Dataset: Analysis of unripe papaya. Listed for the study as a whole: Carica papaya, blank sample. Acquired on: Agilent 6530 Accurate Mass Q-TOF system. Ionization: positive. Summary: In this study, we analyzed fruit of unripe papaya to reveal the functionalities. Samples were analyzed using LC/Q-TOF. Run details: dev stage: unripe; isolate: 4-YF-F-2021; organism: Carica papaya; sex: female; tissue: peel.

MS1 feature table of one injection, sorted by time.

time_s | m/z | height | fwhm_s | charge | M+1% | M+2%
350 | 156.969 | 1.3e3 | 7 | - | - | -
351 | 172.973 | 1.2e3 | 6 | - | - | -
351 | 140.955 | 2.1e3 | 5 | - | - | -
352 | 186.961 | 1.6e3 | 4 | - | - | -
352 | 98.976 | 1.5e3 | 2 | - | - | -
352 | 143.960 | 1.2e3 | 15 | - | - | -
352 | 249.996 | 2.0e3 | 11 | - | - | -
354 | 142.964 | 1.7e3 | 5 | - | - | -
354 | 139.967 | 1.4e3 | 7 | - | - | -
356 | 182.982 | 2.9e3 | 9 | - | - | -
356 | 186.959 | 1.7e3 | 4 | - | - | -
356 | 111.984 | 1.5e3 | 64 | - | - | -
356 | 159.968 | 1.4e3 | 30 | - | - | -
357 | 98.980 | 1.9e3 | 9 | - | - | -
357 | 191.954 | 1.5e3 | 10 | - | - | -
358 | 121.139 | 1.6e3 | 20 | - | - | -
360 | 186.962 | 1.5e3 | 10 | - | - | -
361 | 133.068 | 1.6e3 | 35 | - | - | -
361 | 191.956 | 1.3e3 | 4 | - | - | -
362 | 149.044 | 2.0e3 | 9 | - | - | -
362 | 191.953 | 1.6e3 | 6 | - | - | -
363 | 131.930 | 1.6e3 | 18 | - | - | -
363 | 98.980 | 1.8e3 | 6 | - | - | -
363 | 142.962 | 1.8e3 | 29 | - | - | -
363 | 172.971 | 1.2e3 | 6 | - | - | -
363 | 99.968 | 1.2e3 | 26 | - | - | -
364 | 186.957 | 1.7e3 | 2 | - | - | -
364 | 139.966 | 1.6e3 | 8 | - | - | -
364 | 140.954 | 2.0e3 | 6 | - | - | -
368 | 112.957 | 2.0e3 | 24 | - | - | -
368 | 140.956 | 1.8e3 | 6 | - | - | -
368 | 139.967 | 1.3e3 | 1 | - | - | -
369 | 959.964 | 1.8e3 | 20 | - | - | -
369 | 142.965 | 1.3e3 | 2 | - | - | -
370 | 156.971 | 1.4e3 | 9 | - | - | -
370 | 159.968 | 1.3e3 | 2 | - | - | -
372 | 186.960 | 1.4e3 | 2 | - | - | -
372 | 98.977 | 1.3e3 | 3 | - | - | -
373 | 139.965 | 1.6e3 | 8 | - | - | -
373 | 191.955 | 1.3e3 | 11 | - | - | -
373 | 186.963 | 1.4e3 | 4 | - | - | -
374 | 140.956 | 1.6e3 | 2 | - | - | -
374 | 98.977 | 1.2e3 | 1 | - | - | -
375 | 100.937 | 1.2e3 | 5 | - | - | -
376 | 131.930 | 1.4e3 | 16 | - | - | -
376 | 126.965 | 1.3e3 | 8 | - | - | -
376 | 249.994 | 2.0e3 | 15 | - | - | -
376 | 89.939 | 1.2e3 | 23 | - | - | -
376 | 103.054 | 2.1e3 | 8 | - | - | -
376 | 172.972 | 1.2e3 | 6 | - | - | -
377 | 156.971 | 1.3e3 | 6 | - | - | -
377 | 140.953 | 1.8e3 | 4 | - | - | -
378 | 131.049 | 1.4e3 | 7 | - | - | -
378 | 143.958 | 1.3e3 | 23 | - | - | -
379 | 249.997 | 2.4e3 | 1 | - | - | -
379 | 159.967 | 1.2e3 | 7 | - | - | -
380 | 139.964 | 1.4e3 | 1 | - | - | -
380 | 116.979 | 1.2e3 | 5 | - | - | -
380 | 100.933 | 1.3e3 | 2 | - | - | -
380 | 249.994 | 2.0e3 | 13 | - | - | -
380 | 130.925 | 1.2e3 | 5 | - | - | -
381 | 122.053 | 2.5e3 | 20 | - | - | -
382 | 70.958 | 1.4e3 | 60 | - | - | -
382 | 126.966 | 1.2e3 | 2 | - | - | -
383 | 98.980 | 1.7e3 | 10 | - | - | -
383 | 131.929 | 1.7e3 | 9 | - | - | -
383 | 156.970 | 1.4e3 | 3 | - | - | -
383 | 186.959 | 1.8e3 | 12 | - | - | -
384 | 133.067 | 1.7e3 | 12 | - | - | -
384 | 139.966 | 1.5e3 | 6 | - | - | -
384 | 100.935 | 1.2e3 | 2 | - | - | -
384 | 140.956 | 2.0e3 | 11 | - | - | -
385 | 159.970 | 1.3e3 | 5 | - | - | -
385 | 121.139 | 1.4e3 | 2 | - | - | -
385 | 191.953 | 1.5e3 | 13 | - | - | -
385 | 176.026 | 1.4e3 | 3 | - | - | -
385 | 249.998 | 1.4e3 | 2 | - | - | -
385 | 59.050 | 1.3e3 | 6 | - | - | -
387 | 143.959 | 1.2e3 | 13 | - | - | -
387 | 156.970 | 1.4e3 | 14 | - | - | -
388 | 176.027 | 1.4e3 | 7 | - | - | -
389 | 176.930 | 2.6e3 | 140 | - | - | -
389 | 142.963 | 1.5e3 | 10 | - | - | -
390 | 172.974 | 1.4e3 | 6 | - | - | -
391 | 191.955 | 1.2e3 | 5 | - | - | -
392 | 89.939 | 1.4e3 | 6 | - | - | -
393 | 122.053 | 2.7e3 | 20 | - | - | -
393 | 139.967 | 1.7e3 | 7 | - | - | -
395 | 100.934 | 1.3e3 | 2 | - | - | -
396 | 109.944 | 1.2e3 | 15 | - | - | -
396 | 159.971 | 1.2e3 | 3 | - | - | -
397 | 186.960 | 1.6e3 | 8 | - | - | -
398 | 140.954 | 2.0e3 | 10 | - | - | -
398 | 195.122 | 1.7e3 | 10 | - | - | -
398 | 142.962 | 1.8e3 | 4 | - | - | -
398 | 112.957 | 2.0e3 | 19 | - | - | -
398 | 114.982 | 1.8e3 | 59 | - | - | -
398 | 100.935 | 1.4e3 | 3 | - | - | -
400 | 186.961 | 1.5e3 | 3 | - | - | -
400 | 249.995 | 2.1e3 | 24 | - | - | -
401 | 140.956 | 2.0e3 | 8 | - | - | -
401 | 114.983 | 1.3e3 | 2 | - | - | -
402 | 131.933 | 1.2e3 | 2 | - | - | -
402 | 133.068 | 1.5e3 | 3 | - | - | -
402 | 156.970 | 1.3e3 | 8 | - | - | -
403 | 98.978 | 1.4e3 | 13 | - | - | -
404 | 186.961 | 1.3e3 | 4 | - | - | -
405 | 139.966 | 1.6e3 | 10 | - | - | -
406 | 142.961 | 1.9e3 | 6 | - | - | -
406 | 116.981 | 1.2e3 | 3 | - | - | -
406 | 159.969 | 1.2e3 | 14 | - | - | -
407 | 98.981 | 1.7e3 | 5 | - | - | -
408 | 186.960 | 1.3e3 | 1 | - | - | -
408 | 176.024 | 1.2e3 | 4 | - | - | -
410 | 131.931 | 1.4e3 | 8 | - | - | -
410 | 272.186 | 1.4e3 | 12 | - | - | -
411 | 98.983 | 1.4e3 | 1 | - | - | -
411 | 191.954 | 1.4e3 | 24 | - | - | -
412 | 140.954 | 1.7e3 | 8 | - | - | -
413 | 122.053 | 2.8e3 | 21 | - | - | -
413 | 112.960 | 1.6e3 | 1 | - | - | -
414 | 59.050 | 1.3e3 | 6 | - | - | -
415 | 172.974 | 1.4e3 | 7 | - | - | -
415 | 176.028 | 1.2e3 | 2 | - | - | -
416 | 142.963 | 1.9e3 | 11 | - | - | -
416 | 98.980 | 1.5e3 | 5 | - | - | -
416 | 143.032 | 1.2e3 | 3 | - | - | -
417 | 140.956 | 1.9e3 | 10 | - | - | -
419 | 159.968 | 1.3e3 | 6 | - | - | -
419 | 186.959 | 1.7e3 | 9 | - | - | -
419 | 111.984 | 1.6e3 | 29 | - | - | -
420 | 140.954 | 1.6e3 | 1 | - | - | -
420 | 98.976 | 1.2e3 | 3 | - | - | -
421 | 89.939 | 1.3e3 | 4 | - | - | -
422 | 140.957 | 1.7e3 | 3 | - | - | -
422 | 114.983 | 1.4e3 | 4 | - | - | -
423 | 191.954 | 1.5e3 | 18 | - | - | -
423 | 186.962 | 1.4e3 | 5 | - | - | -
423 | 159.971 | 1.2e3 | 4 | - | - | -
423 | 139.962 | 1.4e3 | 2 | - | - | -
424 | 98.978 | 1.6e3 | 2 | - | - | -
424 | 172.974 | 1.4e3 | 12 | - | - | -
426 | 157.999 | 3.0e3 | 2 | - | - | -
426 | 149.044 | 2.4e3 | 22 | - | - | -
427 | 131.931 | 1.6e3 | 14 | - | - | -
427 | 249.995 | 2.2e3 | 76 | - | - | -
427 | 98.981 | 1.6e3 | 4 | - | - | -
428 | 114.982 | 1.9e3 | 14 | - | - | -
428 | 113.964 | 2.2e3 | 56 | - | - | -
428 | 143.960 | 1.4e3 | 37 | - | - | -
428 | 116.979 | 1.2e3 | 5 | - | - | -
429 | 200.000 | 2.0e3 | 119 | - | - | -
429 | 186.958 | 1.4e3 | 3 | - | - | -
429 | 139.964 | 1.4e3 | 4 | - | - | -
430 | 142.962 | 1.6e3 | 20 | - | - | -
430 | 186.964 | 1.3e3 | 2 | - | - | -
430 | 140.955 | 2.3e3 | 33 | - | - | -
431 | 100.937 | 1.3e3 | 1 | - | - | -
431 | 98.978 | 1.3e3 | 4 | - | - | -
432 | 172.968 | 1.3e3 | 3 | - | - | -
434 | 99.968 | 1.3e3 | 13 | - | - | -
435 | 70.958 | 1.2e3 | 8 | - | - | -
435 | 139.965 | 1.6e3 | 9 | - | - | -
436 | 186.960 | 1.7e3 | 17 | - | - | -
436 | 100.937 | 1.4e3 | 3 | - | - | -
436 | 176.028 | 1.3e3 | 3 | - | - | -
437 | 98.981 | 1.4e3 | 4 | - | - | -
437 | 126.965 | 1.2e3 | 3 | - | - | -
439 | 99.969 | 1.2e3 | 3 | - | - | -
440 | 143.960 | 1.3e3 | 21 | - | - | -
440 | 98.982 | 1.6e3 | 3 | - | - | -
441 | 131.928 | 1.4e3 | 3 | - | - | -
441 | 159.968 | 1.2e3 | 10 | - | - | -
441 | 191.954 | 1.5e3 | 13 | - | - | -
442 | 959.963 | 1.8e3 | 20 | - | - | -
442 | 172.974 | 1.3e3 | 11 | - | - | -
442 | 98.978 | 1.3e3 | 4 | - | - | -
443 | 111.984 | 1.2e3 | 5 | - | - | -
443 | 139.965 | 1.7e3 | 5 | - | - | -
443 | 109.944 | 1.4e3 | 21 | - | - | -
444 | 694.140 | 1.5e3 | 20 | - | - | -
444 | 133.067 | 1.7e3 | 11 | - | - | -
445 | 154.965 | 1.2e3 | 1 | - | - | -
446 | 139.968 | 1.6e3 | 4 | - | - | -
446 | 131.930 | 1.6e3 | 41 | - | - | -
447 | 172.973 | 1.5e3 | 4 | - | - | -
448 | 116.053 | 1.3e3 | 10 | - | - | -
449 | 159.972 | 1.2e3 | 9 | - | - | -
449 | 142.962 | 1.8e3 | 13 | - | - | -
450 | 109.944 | 1.2e3 | 8 | - | - | -
450 | 157.966 | 2.6e3 | 49 | - | - | -
450 | 191.955 | 1.4e3 | 4 | - | - | -
452 | 98.977 | 1.3e3 | 4 | - | - | -
452 | 70.958 | 1.2e3 | 29 | - | - | -
452 | 114.982 | 1.7e3 | 15 | - | - | -
452 | 143.960 | 1.2e3 | 6 | - | - | -
452 | 200.001 | 1.5e3 | 2 | - | - | -
453 | 176.930 | 2.5e3 | 26 | - | - | -
453 | 191.954 | 1.6e3 | 27 | - | - | -
454 | 139.964 | 1.3e3 | 2 | - | - | -
456 | 114.981 | 1.5e3 | 1 | - | - | -
456 | 142.962 | 1.9e3 | 32 | - | - | -
458 | 156.972 | 1.3e3 | 8 | - | - | -
459 | 186.965 | 1.5e3 | 3 | - | - | -
460 | 159.968 | 1.4e3 | 20 | - | - | -
461 | 959.964 | 1.7e3 | 20 | - | - | -
461 | 100.936 | 1.4e3 | 4 | - | - | -
461 | 140.954 | 2.6e3 | 5 | - | - | -
463 | 186.961 | 1.7e3 | 9 | - | - | -
464 | 156.970 | 1.2e3 | 3 | - | - | -
464 | 140.955 | 2.0e3 | 6 | - | - | -
465 | 139.966 | 1.3e3 | 13 | - | - | -
466 | 159.970 | 1.4e3 | 13 | - | - | -
468 | 111.984 | 1.5e3 | 29 | - | - | -
468 | 199.999 | 1.9e3 | 17 | - | - | -
469 | 87.925 | 2.1e3 | 79 | - | - | -
469 | 116.981 | 1.2e3 | 2 | - | - | -
469 | 142.960 | 1.6e3 | 2 | - | - | -
469 | 133.068 | 1.6e3 | 9 | - | - | -
470 | 143.960 | 1.3e3 | 24 | - | - | -
470 | 139.963 | 1.5e3 | 2 | - | - | -
470 | 959.963 | 1.8e3 | 20 | - | - | -
471 | 172.972 | 1.3e3 | 18 | - | - | -
471 | 189.973 | 1.2e3 | 3 | - | - | -
471 | 98.979 | 1.5e3 | 9 | - | - | -
471 | 70.958 | 1.2e3 | 26 | - | - | -
471 | 154.966 | 1.2e3 | 6 | - | - | -
473 | 99.968 | 1.2e3 | 24 | - | - | -
474 | 98.981 | 1.3e3 | 2 | - | - | -
475 | 172.974 | 1.4e3 | 3 | - | - | -
476 | 139.965 | 1.8e3 | 27 | - | - | -
477 | 186.960 | 1.7e3 | 8 | - | - | -
477 | 98.978 | 1.4e3 | 4 | - | - | -
478 | 249.993 | 1.5e3 | 3 | - | - | -
479 | 139.969 | 1.4e3 | 2 | - | - | -
479 | 140.957 | 1.7e3 | 2 | - | - | -
480 | 172.974 | 1.2e3 | 3 | - | - | -
480 | 126.967 | 1.2e3 | 8 | - | - | -
481 | 140.955 | 2.2e3 | 24 | - | - | -
482 | 191.953 | 1.2e3 | 4 | - | - | -
482 | 176.930 | 2.3e3 | 23 | - | - | -
483 | 112.960 | 1.4e3 | 4 | - | - | -
483 | 143.960 | 1.3e3 | 5 | - | - | -
483 | 130.966 | 2.9e3 | 312 | - | - | -
483 | 186.963 | 1.4e3 | 4 | - | - | -
484 | 112.957 | 1.8e3 | 12 | - | - | -
484 | 131.929 | 1.2e3 | 3 | - | - | -
485 | 111.984 | 1.4e3 | 12 | - | - | -
485 | 116.980 | 1.4e3 | 5 | - | - | -
487 | 694.139 | 1.2e3 | 10 | - | - | -
487 | 172.975 | 1.2e3 | 6 | - | - | -
488 | 131.930 | 1.3e3 | 9 | - | - | -
491 | 100.932 | 1.3e3 | 3 | - | - | -
491 | 143.958 | 1.2e3 | 5 | - | - | -
492 | 114.982 | 1.8e3 | 33 | - | - | -
492 | 142.962 | 1.6e3 | 10 | - | - | -
492 | 98.978 | 1.3e3 | 15 | - | - | -
493 | 959.964 | 2.0e3 | 20 | - | - | -
493 | 186.960 | 1.5e3 | 4 | - | - | -
494 | 176.029 | 1.3e3 | 4 | - | - | -
495 | 140.953 | 2.1e3 | 4 | - | - | -
496 | 143.959 | 1.3e3 | 3 | - | - | -
496 | 186.966 | 1.3e3 | 3 | - | - | -
497 | 139.964 | 1.6e3 | 6 | - | - | -
497 | 131.929 | 1.6e3 | 3 | - | - | -
497 | 122.053 | 2.6e3 | 21 | - | - | -
498 | 186.958 | 1.5e3 | 1 | - | - | -
499 | 172.975 | 1.3e3 | 5 | - | - | -
499 | 159.969 | 1.2e3 | 6 | - | - | -
500 | 172.972 | 1.2e3 | 8 | - | - | -
501 | 139.967 | 1.2e3 | 2 | - | - | -
501 | 176.028 | 1.4e3 | 6 | - | - | -
504 | 98.979 | 1.4e3 | 10 | - | - | -
506 | 186.962 | 1.5e3 | 9 | - | - | -
507 | 154.966 | 1.3e3 | 3 | - | - | -
507 | 140.956 | 2.0e3 | 6 | - | - | -
508 | 142.962 | 2.1e3 | 19 | - | - | -
508 | 121.139 | 1.6e3 | 21 | - | - | -
509 | 112.956 | 1.8e3 | 23 | - | - | -
509 | 143.959 | 1.2e3 | 13 | - | - | -
510 | 186.966 | 1.2e3 | 1 | - | - | -
511 | 113.961 | 1.5e3 | 2 | - | - | -
511 | 143.959 | 1.2e3 | 2 | - | - | -
512 | 131.930 | 1.6e3 | 19 | - | - | -
512 | 124.963 | 1.2e3 | 5 | - | - | -
512 | 100.931 | 1.4e3 | 1 | - | - | -
512 | 111.984 | 1.4e3 | 42 | - | - | -
513 | 139.965 | 1.9e3 | 21 | - | - | -
513 | 186.962 | 1.4e3 | 4 | - | - | -
513 | 116.053 | 1.4e3 | 14 | - | - | -
513 | 156.969 | 1.2e3 | 2 | - | - | -
513 | 113.962 | 1.5e3 | 3 | - | - | -
514 | 100.937 | 1.3e3 | 6 | - | - | -
514 | 959.964 | 2.0e3 | 21 | - | - | -
514 | 176.028 | 1.4e3 | 3 | - | - | -
514 | 172.971 | 1.4e3 | 8 | - | - | -
515 | 199.998 | 1.7e3 | 2 | - | - | -
515 | 159.968 | 1.4e3 | 15 | - | - | -
515 | 89.940 | 1.2e3 | 18 | - | - | -
517 | 140.958 | 1.7e3 | 3 | - | - | -
517 | 156.971 | 1.3e3 | 1 | - | - | -
519 | 142.963 | 1.6e3 | 6 | - | - | -
519 | 131.930 | 1.6e3 | 57 | - | - | -
520 | 140.954 | 2.3e3 | 27 | - | - | -
520 | 142.961 | 2.0e3 | 2 | - | - | -
522 | 142.965 | 1.4e3 | 2 | - | - | -
523 | 191.954 | 1.4e3 | 17 | - | - | -
523 | 186.962 | 1.4e3 | 9 | - | - | -
524 | 142.962 | 1.9e3 | 7 | - | - | -
526 | 112.956 | 1.5e3 | 5 | - | - | -
526 | 159.969 | 1.2e3 | 6 | - | - | -
526 | 114.983 | 1.7e3 | 20 | - | - | -
526 | 139.964 | 1.3e3 | 3 | - | - | -
527 | 131.932 | 1.3e3 | 4 | - | - | -
527 | 172.971 | 1.3e3 | 6 | - | - | -
528 | 113.964 | 2.1e3 | 26 | - | - | -
529 | 186.963 | 1.8e3 | 7 | - | - | -
531 | 159.966 | 1.3e3 | 4 | - | - | -
531 | 98.980 | 1.4e3 | 5 | - | - | -
532 | 70.957 | 1.2e3 | 8 | - | - | -
534 | 142.962 | 1.8e3 | 10 | - | - | -
534 | 172.973 | 1.5e3 | 8 | - | - | -
534 | 133.067 | 1.6e3 | 20 | - | - | -
535 | 98.973 | 1.3e3 | 2 | - | - | -
535 | 116.053 | 1.4e3 | 10 | - | - | -
535 | 143.959 | 1.4e3 | 17 | - | - | -
535 | 142.053 | 1.2e3 | 6 | - | - | -
535 | 140.955 | 2.4e3 | 8 | - | - | -
535 | 191.953 | 1.3e3 | 3 | - | - | -
536 | 186.959 | 1.9e3 | 5 | - | - | -
538 | 87.925 | 2.1e3 | 18 | - | - | -
538 | 249.997 | 1.7e3 | 2 | - | - | -
538 | 139.965 | 1.7e3 | 19 | - | - | -
539 | 112.957 | 1.8e3 | 22 | - | - | -
539 | 159.966 | 1.3e3 | 3 | - | - | -
540 | 154.967 | 1.3e3 | 5 | - | - | -
540 | 111.984 | 1.3e3 | 17 | - | - | -
541 | 156.969 | 1.2e3 | 4 | - | - | -
541 | 99.927 | 1.2e3 | 6 | - | - | -
542 | 98.978 | 1.5e3 | 12 | - | - | -
542 | 142.960 | 1.6e3 | 2 | - | - | -
544 | 172.972 | 1.2e3 | 6 | - | - | -
545 | 100.933 | 1.5e3 | 5 | - | - | -
545 | 191.955 | 1.3e3 | 14 | - | - | -
545 | 114.982 | 1.7e3 | 18 | - | - | -
546 | 159.970 | 1.3e3 | 11 | - | - | -
546 | 204.984 | 1.2e3 | 13 | - | - | -
547 | 186.962 | 1.7e3 | 6 | - | - | -
548 | 249.995 | 2.3e3 | 61 | - | - | -
549 | 98.973 | 1.3e3 | 5 | - | - | -
550 | 159.968 | 1.2e3 | 8 | - | - | -
551 | 98.978 | 1.4e3 | 2 | - | - | -
552 | 191.953 | 1.2e3 | 3 | - | - | -
552 | 156.974 | 1.3e3 | 3 | - | - | -
554 | 142.962 | 1.8e3 | 13 | - | - | -
555 | 143.960 | 1.3e3 | 21 | - | - | -
555 | 694.140 | 1.2e3 | 19 | - | - | -
555 | 122.053 | 2.6e3 | 21 | - | - | -
557 | 139.966 | 1.9e3 | 10 | - | - | -
557 | 114.982 | 1.7e3 | 14 | - | - | -
557 | 98.975 | 1.2e3 | 3 | - | - | -
558 | 99.968 | 1.2e3 | 19 | - | - | -
558 | 142.963 | 1.8e3 | 6 | - | - | -
559 | 186.958 | 2.0e3 | 1 | - | - | -
560 | 100.938 | 1.2e3 | 6 | - | - | -
560 | 191.954 | 1.5e3 | 15 | - | - | -
560 | 694.139 | 1.2e3 | 5 | - | - | -
562 | 140.957 | 2.0e3 | 4 | - | - | -
563 | 249.995 | 1.9e3 | 6 | - | - | -
563 | 143.959 | 1.4e3 | 7 | - | - | -
563 | 130.925 | 1.2e3 | 2 | - | - | -
564 | 140.954 | 2.7e3 | 20 | - | - | -
564 | 154.970 | 1.2e3 | 2 | - | - | -
564 | 172.969 | 1.4e3 | 3 | - | - | -
565 | 100.935 | 1.6e3 | 10 | - | - | -
565 | 112.960 | 1.6e3 | 4 | - | - | -
567 | 156.971 | 1.2e3 | 15 | - | - | -
567 | 176.026 | 1.3e3 | 4 | - | - | -
567 | 204.984 | 1.2e3 | 12 | - | - | -
568 | 111.984 | 1.5e3 | 18 | - | - | -
568 | 98.976 | 1.4e3 | 2 | - | - | -
568 | 114.983 | 1.4e3 | 5 | - | - | -
569 | 172.974 | 1.5e3 | 7 | - | - | -
569 | 142.963 | 1.9e3 | 10 | - | - | -
569 | 139.966 | 1.5e3 | 3 | - | - | -
570 | 191.954 | 1.5e3 | 12 | - | - | -
570 | 186.959 | 1.8e3 | 5 | - | - | -
571 | 249.998 | 2.0e3 | 2 | - | - | -
572 | 99.927 | 1.3e3 | 10 | - | - | -
573 | 143.960 | 1.4e3 | 13 | - | - | -
573 | 142.965 | 1.8e3 | 1 | - | - | -
573 | 159.970 | 1.4e3 | 5 | - | - | -
573 | 59.050 | 1.3e3 | 6 | - | - | -
576 | 176.027 | 1.2e3 | 4 | - | - | -
577 | 100.934 | 1.2e3 | 6 | - | - | -
577 | 131.929 | 2.0e3 | 3 | - | - | -
577 | 70.958 | 1.2e3 | 21 | - | - | -
579 | 204.982 | 1.2e3 | 4 | - | - | -
579 | 142.962 | 2.2e3 | 23 | - | - | -
579 | 133.068 | 2.1e3 | 21 | - | - | -
